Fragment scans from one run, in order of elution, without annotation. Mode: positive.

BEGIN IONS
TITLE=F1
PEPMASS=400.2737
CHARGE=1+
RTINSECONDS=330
300.1170 100
299.2802 69
355.2649 69
382.2971 54
323.2021 48
368.2005 26
391.7420 19
199.0673 16
267.2097 14
364.1561 14
383.3494 13
337.2734 12
381.6905 9
313.2453 9
277.1330 9
250.1746 8
211.0507 7
344.2219 6
209.1271 6
256.2987 6
311.1752 5
156.0759 5
END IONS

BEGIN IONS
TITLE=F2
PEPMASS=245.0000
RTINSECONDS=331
163.0166 100
83.1139 59
227.2608 57
147.0879 49
217.2015 34
151.0187 26
203.1413 24
179.0719 19
187.1736 13
181.0636 12
189.2039 11
144.0968 9
165.1754 7
117.0548 7
137.1445 6
228.1011 6
161.0969 6
108.0987 5
98.9451 5
163.9821 5
135.1463 4
199.2283 4
END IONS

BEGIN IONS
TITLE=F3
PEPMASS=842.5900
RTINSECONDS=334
825.2804 100
399.1810 40
826.2469 37
821.1992 33
833.4681 27
808.3624 24
728.7762 24
741.4816 23
345.1827 21
798.2932 18
782.3477 17
761.5419 14
783.2355 13
524.1440 12
412.3111 12
752.2974 10
802.0873 10
689.7646 10
738.5458 10
719.2885 9
608.5105 9
627.9138 9
END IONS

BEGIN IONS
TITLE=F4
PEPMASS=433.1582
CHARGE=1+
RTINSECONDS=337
377.0775 100
321.0140 38
279.0577 34
244.9417 16
222.9698 12
215.0892 12
335.1499 8
159.0417 2
226.9795 2
271.2527 2
377.9140 2
193.0025 2
147.1254 2
205.0175 1
187.1238 1
END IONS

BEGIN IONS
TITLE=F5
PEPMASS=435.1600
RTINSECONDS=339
378.1023 100
379.0829 59
280.0892 31
435.1590 30
322.0029 29
377.1004 24
321.0213 17
244.9354 17
322.9849 16
279.0805 12
281.0997 11
216.1096 10
224.0344 8
223.0429 8
245.9792 7
215.0778 6
217.0938 5
225.0225 4
246.9619 4
227.1028 3
228.9723 3
160.1394 2
END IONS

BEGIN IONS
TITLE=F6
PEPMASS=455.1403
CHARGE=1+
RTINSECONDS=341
375.1604 100
437.4294 86
409.2213 40
438.3311 32
398.2351 25
391.2000 23
419.4592 21
392.3787 19
217.1820 17
267.2281 16
298.3711 16
175.1418 16
439.2364 14
436.7585 14
413.3506 13
201.0296 13
399.2450 12
302.0017 12
137.1528 12
249.1461 11
353.3285 11
375.8962 11
END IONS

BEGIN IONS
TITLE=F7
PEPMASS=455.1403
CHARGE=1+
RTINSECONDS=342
437.2754 100
438.3235 83
375.1716 60
423.2860 57
420.3152 46
409.3591 45
399.2182 38
248.9987 35
410.2656 26
391.1706 23
377.1421 22
411.2946 21
311.1237 20
244.2860 15
183.0624 14
419.1747 13
296.2592 13
241.2125 12
319.0298 12
154.1936 11
257.1681 11
383.1657 10
END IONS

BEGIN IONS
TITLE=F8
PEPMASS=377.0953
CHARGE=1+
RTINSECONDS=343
321.0132 100
279.0601 27
359.1901 11
222.9845 11
345.1045 7
215.0794 5
321.8172 4
159.0792 3
270.0620 3
244.9106 3
331.4030 2
163.0834 1
227.1017 1
END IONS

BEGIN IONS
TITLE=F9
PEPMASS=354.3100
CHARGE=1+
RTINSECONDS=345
103.1345 100
336.2822 83
337.2629 70
309.1728 51
175.1567 47
266.9916 31
345.3208 12
290.2234 10
239.2312 10
269.0483 9
322.0873 7
319.3950 7
312.2051 6
284.0804 6
238.1093 6
173.1374 6
291.1719 6
294.3078 5
281.1896 5
339.1324 4
250.9424 3
153.0954 3
END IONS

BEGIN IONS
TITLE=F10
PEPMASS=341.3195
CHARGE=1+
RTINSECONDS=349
323.3238 100
278.3121 94
324.2585 75
269.2638 61
229.1297 21
296.2056 21
251.2339 19
295.3212 16
305.3281 15
313.2581 13
293.2571 13
285.0229 13
249.2686 12
277.1575 10
306.2379 9
281.2206 9
261.2627 8
287.2017 8
279.1964 8
294.1887 8
263.2421 8
325.2921 8
END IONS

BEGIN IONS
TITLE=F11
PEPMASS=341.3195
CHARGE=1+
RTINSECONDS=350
323.3332 100
278.2855 56
269.1760 38
324.1879 35
309.2300 15
296.1068 12
241.2670 12
283.2171 10
325.0982 8
251.1301 8
305.2427 7
267.1615 6
243.2997 4
293.1439 4
281.2385 3
282.1914 3
268.1428 3
307.2108 3
308.0820 3
249.1894 3
229.1490 3
193.1932 3
END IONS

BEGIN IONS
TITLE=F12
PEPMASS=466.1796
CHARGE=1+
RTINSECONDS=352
449.1491 100
448.3800 16
410.2088 6
411.2375 2
450.2019 2
420.3473 2
437.2299 2
258.0013 2
392.4278 2
421.3079 2
259.0248 2
431.4591 1
434.2051 1
337.0552 1
369.2616 1
125.0190 1
393.3642 1
239.1602 1
422.3810 1
END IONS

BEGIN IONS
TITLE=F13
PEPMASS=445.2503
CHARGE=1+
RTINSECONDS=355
429.0930 100
427.2512 16
341.1371 8
409.2370 7
413.1213 6
293.3356 5
426.3796 4
401.2591 3
429.9893 3
403.0750 3
337.3711 3
381.3784 3
149.9185 3
410.3985 3
389.2545 2
357.9980 2
335.1183 2
170.9997 2
339.2024 2
391.4566 2
311.2359 2
177.1122 2
END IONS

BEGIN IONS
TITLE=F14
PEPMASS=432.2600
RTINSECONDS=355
377.0405 100
387.1826 56
321.0069 36
279.0595 33
244.9327 13
215.0793 12
222.9879 11
159.0844 3
227.0337 3
335.1807 2
192.9846 2
321.7295 2
205.0814 1
147.1143 1
388.1555 1
377.9507 1
271.2109 1
187.1133 1
END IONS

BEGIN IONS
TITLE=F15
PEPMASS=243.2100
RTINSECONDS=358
187.1301 100
173.1937 97
159.1788 62
161.1624 45
145.0941 36
215.2368 36
201.2554 35
147.0667 29
175.1909 28
133.0655 22
225.1477 21
131.1278 21
149.1379 14
211.1948 12
226.0971 9
171.1510 3
123.0281 3
163.1834 3
137.1073 3
207.1890 2
162.2110 2
105.0992 2
END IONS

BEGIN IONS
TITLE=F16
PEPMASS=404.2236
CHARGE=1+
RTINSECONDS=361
386.3013 100
387.3669 88
341.2761 77
359.2725 47
323.2983 38
348.2226 29
317.3071 20
301.2014 19
377.1349 17
325.1789 17
372.3221 17
347.3411 17
327.1098 14
215.2542 13
368.1818 13
362.2002 11
299.2641 10
331.2487 10
344.9966 10
241.9808 10
360.1262 9
305.1628 9
END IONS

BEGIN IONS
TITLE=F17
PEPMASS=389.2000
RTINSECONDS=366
333.1386 100
389.2018 37
332.1363 29
277.0757 4
331.1319 2
176.0219 2
233.0855 2
368.1322 1
342.2205 1
END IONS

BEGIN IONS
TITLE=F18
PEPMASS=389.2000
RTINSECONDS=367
333.1122 100
332.1420 67
331.1448 14
333.7249 4
END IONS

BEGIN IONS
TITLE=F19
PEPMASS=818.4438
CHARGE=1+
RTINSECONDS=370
755.4801 100
793.6492 28
625.4445 24
432.1826 21
572.9755 19
800.3325 18
756.1406 18
789.6000 18
801.8848 17
617.2551 16
767.3856 15
303.1894 13
259.1923 11
602.3749 11
614.8848 11
352.1267 10
691.5938 9
669.3342 9
638.5712 8
493.2824 8
564.2036 7
613.4471 7
END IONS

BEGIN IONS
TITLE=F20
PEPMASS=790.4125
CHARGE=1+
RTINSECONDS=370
772.4440 100
597.6365 54
474.1167 54
773.4100 44
755.6533 39
543.7438 34
667.8459 34
747.5455 32
620.4169 29
618.9757 27
731.5269 27
475.1582 25
768.1936 24
415.3793 24
404.1566 22
429.3635 20
578.1232 19
753.9238 17
392.2783 17
571.2523 15
734.4189 15
770.6761 14
END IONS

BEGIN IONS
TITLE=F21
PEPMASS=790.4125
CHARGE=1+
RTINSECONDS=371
605.7163 100
773.1555 63
755.2865 62
768.3719 54
636.4968 52
494.8094 52
561.3466 41
630.1613 40
698.6351 38
475.2710 36
387.3486 36
541.3738 35
770.5468 34
691.4406 31
585.4314 29
649.7656 27
460.9399 26
404.2874 26
591.3355 25
716.3652 25
493.5688 25
747.8661 23
END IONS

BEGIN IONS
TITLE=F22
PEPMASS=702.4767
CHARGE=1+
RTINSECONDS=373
316.2583 100
298.2733 24
685.6561 22
387.1925 19
694.1302 16
642.2446 14
509.3946 11
684.9177 8
315.3045 7
281.1260 7
675.6293 7
280.2812 5
390.3778 5
561.5345 5
417.2007 4
317.7956 4
666.6153 4
495.9548 4
331.1155 4
622.1677 4
610.3078 4
537.1340 3
END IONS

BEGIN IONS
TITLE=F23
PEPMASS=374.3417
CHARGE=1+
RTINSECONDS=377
357.2123 100
356.1930 40
311.2685 40
329.2388 23
328.3935 21
255.2027 17
318.1752 17
287.1353 15
297.2621 11
183.1440 11
339.3448 10
139.0071 10
275.3128 10
332.2742 9
293.1258 9
342.0425 9
276.1898 9
251.1365 8
325.1719 7
255.9245 7
239.1814 7
220.1742 7
END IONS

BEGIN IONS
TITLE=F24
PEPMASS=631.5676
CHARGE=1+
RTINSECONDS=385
614.3840 100
615.2706 57
613.3662 48
523.2034 22
573.1905 22
245.2875 21
587.8453 17
622.5438 16
600.5010 14
557.3156 13
432.2593 12
381.3477 12
451.0916 12
544.6926 12
244.2191 11
409.2798 11
569.2624 11
606.1970 10
580.4482 10
454.3156 9
411.2417 8
338.4012 8
END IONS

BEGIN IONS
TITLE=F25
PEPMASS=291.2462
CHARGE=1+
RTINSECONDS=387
274.2348 100
273.1804 97
245.1545 23
263.1608 23
151.1395 14
175.1746 12
233.1847 12
259.0834 12
193.1001 12
249.1478 12
231.2275 7
255.2793 6
207.1158 6
177.1691 6
256.2560 5
179.0512 5
283.2996 5
241.2327 4
149.1677 4
163.1780 4
234.0859 4
199.1310 4
END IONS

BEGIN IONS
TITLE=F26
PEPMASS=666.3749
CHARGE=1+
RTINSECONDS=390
621.3146 100
509.1887 40
565.2517 16
335.1792 10
279.1167 9
271.2076 9
453.1254 6
433.1567 5
223.0532 4
215.1442 3
193.0429 1
213.1655 1
END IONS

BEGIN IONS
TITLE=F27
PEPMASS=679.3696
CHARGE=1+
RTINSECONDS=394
662.4523 100
661.4309 60
259.2489 34
638.2053 32
671.6863 29
613.0701 28
621.5596 27
327.3200 24
536.4000 23
644.4302 22
617.4517 22
435.3135 22
409.2621 21
643.4694 18
598.6631 18
281.1464 18
675.0571 14
633.3281 14
591.3271 14
444.9814 12
550.3062 12
414.3368 10
END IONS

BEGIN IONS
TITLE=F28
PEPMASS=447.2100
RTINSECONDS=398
447.2099 100
353.1903 24
391.1465 14
165.0324 3
297.1276 3
241.0646 1
335.0850 1
END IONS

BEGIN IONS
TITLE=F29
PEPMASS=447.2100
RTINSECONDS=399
391.1512 100
353.1819 55
447.2150 18
354.1430 5
392.0781 4
429.2744 4
335.1786 3
297.1041 2
430.4655 2
431.1843 2
241.0850 1
END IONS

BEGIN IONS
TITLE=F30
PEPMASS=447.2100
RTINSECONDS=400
391.0934 100
353.1619 63
392.0974 6
354.1398 4
429.4146 4
297.1128 3
431.1633 3
335.1128 3
430.3125 2
415.1418 1
411.4051 1
387.1263 1
388.1832 1
END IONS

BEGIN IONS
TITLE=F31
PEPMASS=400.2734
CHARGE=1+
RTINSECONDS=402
323.1041 100
300.1769 91
368.2667 53
299.2364 49
355.3383 32
382.2237 28
199.2482 26
383.3581 18
337.3461 16
200.1165 15
267.1522 13
313.3150 11
365.2375 9
326.2631 6
256.2890 6
369.2069 5
311.2742 4
328.1912 4
225.1141 4
356.3224 4
344.4156 4
357.1507 4
END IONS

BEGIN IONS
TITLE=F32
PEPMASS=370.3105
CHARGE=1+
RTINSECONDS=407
329.0902 100
325.2781 70
352.1802 60
353.2066 54
307.2712 38
311.0810 27
295.1323 19
310.1427 17
328.2044 17
264.1428 16
308.2353 16
312.3436 14
339.2099 13
282.1408 13
195.0433 12
241.1120 10
175.1689 10
243.9054 10
327.1628 9
289.2960 9
334.2155 8
268.2153 8
END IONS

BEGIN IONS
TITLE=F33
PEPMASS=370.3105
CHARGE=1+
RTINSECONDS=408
328.8622 100
353.1452 91
352.2242 71
325.3358 48
312.2161 34
307.2634 25
280.2041 20
324.7050 17
335.2885 15
355.0386 14
310.1194 13
332.1354 13
326.1967 12
300.1584 10
164.0994 10
329.8705 10
334.1229 9
194.9820 9
289.2449 9
342.3643 8
315.2892 8
241.1104 8
END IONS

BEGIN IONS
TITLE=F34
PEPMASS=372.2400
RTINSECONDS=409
327.1644 100
355.2434 95
356.2401 85
336.2578 76
323.2133 74
354.2721 71
309.2203 61
337.1325 31
340.2940 28
312.3838 23
260.2333 23
314.1216 21
364.0336 20
283.2242 17
259.2064 16
330.1316 15
147.0465 13
295.2444 12
351.7675 10
327.8427 10
129.1039 10
316.3057 9
END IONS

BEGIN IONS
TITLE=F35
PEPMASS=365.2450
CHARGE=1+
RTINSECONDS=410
318.2431 100
334.2381 24
234.1485 13
220.1328 11
179.1295 4
264.1594 4
365.2429 2
END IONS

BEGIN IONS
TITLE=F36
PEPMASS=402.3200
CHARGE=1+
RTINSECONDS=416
385.2580 100
384.2445 63
370.3337 48
357.2402 47
339.3401 46
325.1791 29
343.3171 26
321.7682 21
367.3111 20
356.3448 15
329.0725 15
371.2078 15
301.2066 14
283.3520 14
297.2961 13
331.2501 13
330.1476 13
296.3366 12
327.3685 12
289.2542 12
345.9480 12
310.0841 12
END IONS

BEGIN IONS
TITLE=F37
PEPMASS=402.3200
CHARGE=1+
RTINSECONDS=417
384.1666 100
385.2357 92
339.3083 47
357.2379 44
370.2069 35
325.0883 35
296.3049 32
241.2987 20
356.2322 19
373.3001 18
210.0452 14
346.3044 13
343.1572 12
297.2539 12
355.2038 11
393.1448 10
367.2698 10
342.1292 10
185.0372 9
371.0670 8
338.0053 8
341.1255 7
END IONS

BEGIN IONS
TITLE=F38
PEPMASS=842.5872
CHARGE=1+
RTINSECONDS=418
825.9586 100
824.3718 90
783.6093 58
806.4442 50
820.8942 48
767.4335 38
799.1198 34
305.2291 30
834.1526 30
799.7817 29
779.8485 28
788.6342 23
523.2844 23
787.6393 20
567.2715 19
784.9231 17
504.1299 17
692.4740 17
731.3303 15
627.1475 15
714.0918 14
753.2966 14
END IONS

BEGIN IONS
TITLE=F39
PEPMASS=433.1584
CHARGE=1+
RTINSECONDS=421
377.1039 100
388.1971 66
433.1584 41
321.0131 40
279.0885 33
387.1995 17
245.0096 14
215.0983 13
223.0739 11
335.2286 8
378.0037 4
388.8315 3
159.0991 3
187.0493 3
227.0007 2
271.1894 2
147.1510 2
193.0825 2
322.9480 2
415.2270 1
401.3186 1
189.1565 1
END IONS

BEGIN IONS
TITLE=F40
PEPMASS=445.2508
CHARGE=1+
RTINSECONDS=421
429.1308 100
427.3228 21
428.4441 14
399.2271 8
359.1888 8
436.2968 6
400.2942 6
337.2981 5
436.9263 5
369.3870 5
426.7141 4
413.1486 3
195.1245 3
339.3683 3
373.3069 3
430.0505 3
387.2236 3
357.7216 2
417.2312 2
340.3049 2
314.2297 2
360.3243 2
END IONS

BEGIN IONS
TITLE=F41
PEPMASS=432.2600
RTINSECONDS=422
387.1962 100
331.1333 88
377.0945 9
244.9994 8
321.0313 5
98.9848 3
147.1179 3
279.1175 2
215.1439 1
223.0530 1
175.0168 1
END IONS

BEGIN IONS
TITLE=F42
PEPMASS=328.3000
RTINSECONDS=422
98.9849 100
244.0624 27
195.0382 15
154.0742 13
120.9179 13
132.0769 11
171.9158 10
END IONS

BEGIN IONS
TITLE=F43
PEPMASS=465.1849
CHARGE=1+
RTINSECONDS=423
433.1576 100
331.1330 98
387.1960 69
377.0941 43
465.1837 22
369.1850 16
409.1201 11
259.0150 7
313.1214 6
213.0540 6
447.1736 6
117.0110 6
321.0321 5
181.0274 4
229.0039 4
147.0215 3
436.1766 3
175.0161 3
183.0437 2
231.0797 2
165.0335 2
195.0428 2
END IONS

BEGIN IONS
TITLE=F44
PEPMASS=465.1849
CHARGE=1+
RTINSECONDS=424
433.1467 100
387.1995 71
409.1315 52
331.1363 8
436.2422 6
447.3245 5
258.9771 5
377.1386 4
448.3537 4
369.1793 2
456.3952 2
435.2618 2
411.3508 1
212.9926 1
420.3112 1
421.1201 1
405.3224 1
437.4018 1
END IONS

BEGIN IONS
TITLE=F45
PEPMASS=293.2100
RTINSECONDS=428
275.1588 100
276.1825 49
258.1478 38
223.1081 16
247.1932 14
171.1075 11
261.0911 9
170.1440 8
240.2271 6
265.3188 6
257.2059 6
152.8966 5
160.1519 5
165.0759 4
159.1234 4
237.2425 4
181.0951 3
239.2307 3
229.2143 3
163.1667 3
149.1373 3
215.1881 2
END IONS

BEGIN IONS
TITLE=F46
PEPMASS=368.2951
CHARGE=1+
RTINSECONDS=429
351.2882 100
350.2484 65
323.0414 49
333.3034 18
309.0852 18
336.1644 15
292.3065 12
319.3121 10
294.2513 10
327.1246 8
332.2585 8
305.2983 8
337.1731 7
227.1566 7
251.0756 7
209.9849 6
273.1803 6
306.2933 6
310.2357 6
161.1997 5
215.2034 5
175.1181 5
END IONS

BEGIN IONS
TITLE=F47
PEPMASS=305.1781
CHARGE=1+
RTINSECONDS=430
288.1979 100
305.1781 16
245.1551 8
260.2022 6
273.1136 4
245.1190 4
263.1665 4
159.1175 4
217.1613 4
223.0533 4
287.2015 3
91.0550 3
288.2336 3
212.2399 3
145.0653 2
109.1014 2
205.0890 2
273.1494 2
107.0863 2
287.1129 2
203.1479 2
139.0765 2
END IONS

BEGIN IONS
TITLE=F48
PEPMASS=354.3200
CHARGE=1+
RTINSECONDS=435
103.0329 100
337.3028 63
175.1479 53
336.1856 42
298.1876 37
266.9895 36
309.1744 35
299.2240 20
308.3048 15
295.0535 13
291.3511 13
322.2888 11
323.0978 11
319.2773 9
266.1602 9
337.9406 6
321.1775 6
339.1324 5
215.1131 5
119.1190 5
241.9344 5
197.0773 5
END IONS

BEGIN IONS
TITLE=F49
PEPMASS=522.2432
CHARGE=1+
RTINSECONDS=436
480.2107 100
493.1770 71
466.1681 11
451.1951 6
505.1430 3
494.2432 3
504.2215 2
437.1275 2
424.1942 2
462.2513 2
513.9744 1
END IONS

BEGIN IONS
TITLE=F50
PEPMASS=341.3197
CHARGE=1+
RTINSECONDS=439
269.1937 100
323.2672 66
324.2374 5
278.3006 5
305.2826 4
269.8925 4
251.2520 3
309.2580 3
285.1463 3
267.1923 3
249.2204 2
142.1262 2
195.2089 2
281.2158 2
310.3575 1
END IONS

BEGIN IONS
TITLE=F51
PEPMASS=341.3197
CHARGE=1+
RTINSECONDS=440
269.1647 100
323.2138 71
278.2929 4
287.2285 4
309.2287 4
142.1331 4
305.3379 3
324.2349 3
251.2468 3
285.2280 2
313.2546 2
281.2567 2
296.0981 2
310.1935 2
270.0554 1
249.1264 1
277.1557 1
294.9917 1
END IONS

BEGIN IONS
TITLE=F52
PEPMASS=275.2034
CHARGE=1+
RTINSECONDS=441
257.1746 100
247.1815 56
239.2674 22
258.2438 18
229.1919 17
219.0381 16
175.0430 10
159.1864 8
233.1901 7
147.0614 6
215.1296 6
173.1674 6
231.1853 5
205.1447 5
201.1345 5
240.1664 5
157.1851 5
193.1256 5
145.1561 4
213.2698 4
133.1263 4
165.1903 4
END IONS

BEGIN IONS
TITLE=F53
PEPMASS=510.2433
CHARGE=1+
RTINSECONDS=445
433.1577 100
465.1842 92
387.1964 75
331.1334 37
409.1208 20
377.0946 17
369.1855 9
447.1738 3
223.0539 2
313.1222 1
321.0316 1
179.0484 1
END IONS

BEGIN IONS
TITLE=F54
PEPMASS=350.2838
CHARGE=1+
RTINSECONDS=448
332.1672 100
305.2336 44
292.2536 40
333.1697 32
314.3249 18
315.2785 10
250.8642 9
287.1057 8
194.1495 6
266.2935 5
248.0404 5
222.0765 5
164.1577 5
318.1398 5
249.2542 4
320.8081 4
151.1108 4
196.1351 3
220.1871 3
308.2570 3
139.0426 3
288.2751 3
END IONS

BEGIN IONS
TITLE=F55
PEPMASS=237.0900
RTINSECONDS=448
116.9690 100
195.0378 68
134.9797 13
153.0924 6
219.1399 5
152.9904 3
209.1553 2
191.1445 2
219.1767 2
127.0764 2
159.0163 1
END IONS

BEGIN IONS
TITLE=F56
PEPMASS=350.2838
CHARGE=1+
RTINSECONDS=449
332.3010 100
305.2032 56
333.2890 35
292.2241 22
287.2524 20
318.3722 20
164.1249 10
290.1114 10
199.0839 9
206.8416 7
341.7496 7
295.0106 7
303.3774 6
304.1776 6
291.2587 6
250.2464 6
109.0732 6
306.9590 6
252.1600 5
164.9661 5
330.2460 4
248.9279 4
END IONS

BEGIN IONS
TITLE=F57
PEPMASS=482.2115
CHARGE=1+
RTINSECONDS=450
465.3444 100
426.1912 55
464.2871 43
437.3317 26
453.2238 15
450.2418 15
425.1034 13
438.0825 13
341.3593 11
419.4621 10
446.8530 9
394.1441 9
452.2061 8
262.1639 8
217.1842 8
408.2416 8
397.1226 7
211.0915 7
423.2896 7
466.2216 7
447.4676 7
165.1388 6
END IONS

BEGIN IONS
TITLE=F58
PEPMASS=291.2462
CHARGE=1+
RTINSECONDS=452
273.1509 100
263.1236 30
274.2816 28
151.0900 23
245.1872 14
228.2358 12
255.2621 11
234.9681 7
259.2880 7
256.3166 7
193.1883 6
227.1169 6
274.9345 6
179.1664 5
233.2284 5
217.1228 5
163.0871 4
247.2531 4
153.0668 4
159.0232 4
231.2630 4
221.2552 4
END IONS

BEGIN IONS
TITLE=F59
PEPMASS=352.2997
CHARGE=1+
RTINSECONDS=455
282.1627 100
122.1372 52
335.1514 45
277.0261 43
123.9630 42
322.7560 41
202.1034 37
148.9729 36
312.9763 36
103.9808 33
END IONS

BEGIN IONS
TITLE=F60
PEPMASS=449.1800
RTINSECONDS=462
393.1158 100
392.1132 29
389.1163 9
417.1097 9
362.1297 4
391.1086 4
337.0517 3
361.1181 2
336.0480 2
220.1330 2
357.0915 2
313.2086 1
158.0939 1
230.1210 1
440.3166 1
224.0488 1
196.8109 1
394.4851 1
177.0889 1
END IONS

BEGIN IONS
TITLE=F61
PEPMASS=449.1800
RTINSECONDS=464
393.1170 100
392.1647 95
391.1763 21
393.8017 4
END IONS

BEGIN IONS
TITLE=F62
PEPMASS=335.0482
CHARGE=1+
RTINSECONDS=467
335.0529 100
279.1096 28
317.2565 27
204.9782 23
223.1292 17
149.0904 14
303.1273 12
271.2481 10
161.0442 9
318.2226 9
243.0738 7
195.1515 6
307.1179 5
253.0323 5
241.0598 4
263.1032 4
229.1404 4
305.3303 4
289.1466 3
113.0965 3
179.1887 3
141.0766 3
END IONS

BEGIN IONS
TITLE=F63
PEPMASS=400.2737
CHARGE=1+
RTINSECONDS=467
214.0596 100
213.0565 82
199.0736 21
221.1197 12
200.0780 10
300.1700 9
335.0353 9
362.0535 8
279.1635 8
391.1038 7
300.7290 7
214.1810 7
309.9986 7
206.7701 6
154.0158 6
106.0933 5
END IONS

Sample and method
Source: Mus musculus
MS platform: LTQ Orbitrap Velos
Preparation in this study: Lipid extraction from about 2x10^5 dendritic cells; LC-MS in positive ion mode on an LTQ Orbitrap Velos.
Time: 24 h
Treatment: West Nile virus wild type (WNV-NY)
Method: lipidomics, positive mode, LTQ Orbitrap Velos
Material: dendritic cells
Data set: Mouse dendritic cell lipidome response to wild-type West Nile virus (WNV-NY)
